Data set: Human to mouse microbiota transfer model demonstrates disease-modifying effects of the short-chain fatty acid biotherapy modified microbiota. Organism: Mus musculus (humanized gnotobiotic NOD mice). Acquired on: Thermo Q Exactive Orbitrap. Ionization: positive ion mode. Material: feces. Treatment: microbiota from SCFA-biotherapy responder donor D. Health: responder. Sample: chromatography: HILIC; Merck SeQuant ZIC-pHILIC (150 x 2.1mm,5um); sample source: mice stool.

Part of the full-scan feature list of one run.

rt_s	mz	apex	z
949	399.1451	6.2e6	-
951	192.1601	1.5e7	1
953	176.1035	6.2e7	1
953	159.0769	2.3e7	1
953	214.0595	1.5e7	1
956	106.0501	2.0e7	1
960	315.1555	2.4e7	1
961	218.1505	7.0e6	1
962	381.0800	7.6e6	-
963	360.1502	8.1e6	1
965	281.1502	1.0e7	1
973	134.0815	2.8e7	1
973	116.0709	6.6e6	1
984	383.2294	2.7e7	-
986	180.0872	7.8e6	1
992	301.1512	8.8e6	1
993	297.1449	4.1e7	1
993	276.1195	1.8e7	1
993	369.2137	1.6e7	1
993	263.1606	7.2e6	1
995	94.9297	6.2e6	-
997	176.8758	8.1e6	-
1000	329.1570	6.0e6	1
1006	249.1450	1.2e7	1
1007	202.1318	6.1e6	2
1007	391.1710	2.0e7	1
1009	219.1345	3.0e7	1
1014	247.1405	3.7e7	1
1015	448.2045	6.0e6	1
1018	291.1669	1.9e7	1
1027	319.1616	3.0e7	1
1027	357.1176	7.3e6	1
1028	187.1447	6.9e6	-
1029	349.1359	1.3e7	1
1044	277.1512	1.1e7	1
1048	329.1570	6.1e6	1
1050	309.1660	1.9e7	-
1050	216.1474	1.1e7	-
1057	267.1706	3.5e7	-
1062	321.1772	1.4e7	1
1063	205.1188	3.4e7	1
1065	276.1194	7.4e6	1
1075	248.0768	6.8e6	1
1083	148.1334	6.6e8	1
1099	246.1816	8.1e7	1
1103	337.1722	4.8e7	1
1115	247.1657	1.2e7	-
1117	124.0872	2.9e7	-
1124	159.1496	1.5e7	1
1128	241.1552	6.5e6	-
1135	266.1868	7.9e6	-
1144	351.1765	1.3e7	-
1168	319.1620	7.0e6	-
1171	226.1555	4.7e7	-
1182	315.1708	1.6e7	-
1182	195.1134	1.6e7	-
1185	234.1090	7.2e6	1
1185	128.1072	6.3e6	1
1186	213.1436	1.3e7	1
1189	212.1399	1.2e8	-
1189	237.1603	3.4e7	1
1189	227.1759	9.1e6	-
1189	267.1708	6.4e6	-
1198	145.1338	6.4e7	-
1198	144.6181	4.2e7	1
1198	227.1396	2.9e7	1
1198	288.2286	1.7e7	1
1198	341.2074	8.4e6	-
1198	376.1952	6.6e6	-
1202	375.1918	2.8e7	-
1203	252.1711	1.8e7	1
1204	137.6102	1.5e7	-
1212	361.1973	8.3e6	1
1212	197.1291	7.4e6	-
1215	380.1819	7.2e6	1
1215	465.2715	6.5e6	1
1216	340.2599	3.6e7	2
1216	282.1816	1.1e7	-
1217	453.3442	1.7e7	1
1217	342.2026	8.7e6	-
1217	356.2183	8.1e6	-
1217	294.1814	1.3e7	-
1221	238.1553	3.0e7	-
1221	292.1513	7.4e6	2
1222	151.6387	3.2e7	-
1224	151.6259	4.3e9	2
1224	302.2440	7.1e7	-
1227	151.6424	1.3e7	-
1227	303.2476	1.2e7	-
1227	244.1786	8.4e6	-
1228	243.1703	9.7e6	-
1229	151.6520	7.2e6	-
1231	268.1660	8.9e6	1
1231	145.1198	1.5e7	-
1232	144.6180	8.9e7	-
1232	253.1550	2.1e7	1
1234	383.2285	5.9e6	1
1238	104.1071	1.7e8	1
1240	377.2188	7.5e6	1
1241	302.1714	1.7e7	1
1241	367.2344	1.0e7	1
1241	372.2131	9.1e6	-
1242	257.1501	3.4e7	-
1242	298.1759	1.4e7	1
1242	223.1447	1.4e7	1
1243	341.2189	5.9e6	-
1244	116.1072	1.8e7	-
1244	331.1660	1.1e7	-
1245	358.1977	1.6e7	-
1245	175.1446	1.2e7	-
1246	114.0916	2.0e7	-
1246	131.1182	1.2e8	1
1246	401.2510	1.1e7	1
1247	411.2358	7.5e6	1
1247	258.1553	6.7e6	1
1248	203.1509	9.1e7	1
1248	292.1660	1.0e7	1
1248	354.2027	9.1e6	1
1250	357.2250	1.3e7	1
1251	328.1871	1.2e8	1
1253	137.6102	2.4e7	-
1253	183.1134	1.3e7	1
1253	123.0919	7.8e6	-
1254	391.1869	2.2e7	-
1256	205.1553	3.9e7	1
1258	353.2187	2.7e7	1
1258	274.2130	9.2e6	1
1258	266.1496	7.5e6	1
1259	383.2290	1.2e7	1
1259	317.1707	1.0e7	-
1260	414.2029	1.4e7	1
1261	447.2569	3.0e7	1
1261	400.2082	1.2e7	1
1261	224.1400	7.2e6	1
1262	388.2082	1.7e7	1
1263	189.1603	2.1e8	1
1264	329.2188	1.9e7	1
1266	287.1603	1.8e7	1
1266	313.1761	1.2e7	-
1269	239.1394	1.3e8	1
1269	278.1503	1.2e7	1
1269	269.1500	9.5e6	-
1269	418.2189	8.6e6	1
1270	213.1239	1.8e8	1
1270	344.1818	2.4e7	1
1270	311.1605	9.1e6	-
1271	365.1823	1.2e7	1
1274	243.1344	3.5e7	1
1274	305.1613	1.5e7	1
1275	329.1710	7.6e6	-
1277	314.1714	4.2e7	1
1280	434.2140	2.5e7	1
1282	299.1604	4.1e7	1
1282	260.1973	1.3e7	1
1284	333.1660	7.9e7	1
1284	363.1765	1.5e7	1
1285	273.1449	4.9e7	1
1286	246.1817	7.6e7	1
1288	133.0974	6.8e6	1
1289	289.1515	1.1e7	1
1291	301.1398	1.0e7	-
1292	225.1239	1.6e7	1
1292	182.1029	7.1e6	-
1292	164.1286	5.9e6	-
1293	303.1553	1.8e8	-
1293	319.1619	7.1e7	1
1296	304.1591	2.7e7	-
1297	162.0765	7.4e6	1
1303	161.1289	1.8e7	1
1303	180.0872	1.6e7	-
1303	181.1341	7.0e6	1
1306	259.1293	1.4e7	1
1314	349.1609	3.6e7	1
1314	229.1188	3.2e7	1
1314	289.1394	1.1e7	-
1321	319.1497	1.6e8	1
1321	423.1244	6.3e6	1
1322	199.1084	5.8e7	1
1325	185.1403	1.3e7	1
1328	337.1721	6.6e6	1
1331	130.0866	4.4e7	1
1332	147.1131	1.6e8	1
1382	90.0915	1.1e7	1
1408	175.1194	3.6e8	1
1409	185.1277	9.9e6	-
1430	255.0980	2.0e7	1
1437	132.1134	7.9e6	1
1439	123.0555	7.9e6	-
1544	137.0713	1.1e7	-
1631	212.0955	9.0e7	1
1647	276.1962	4.9e7	1
1647	163.0757	9.5e6	1
1648	453.3442	2.4e8	1
1648	227.1758	1.3e8	1
1648	470.3708	4.5e7	1
1648	239.1284	1.2e7	1
1648	696.5386	9.0e6	1
1649	679.5118	7.0e7	1
1650	453.8457	6.6e6	-
1652	340.2597	3.4e8	2
1652	200.2015	6.4e6	1
1655	681.5181	6.5e6	1
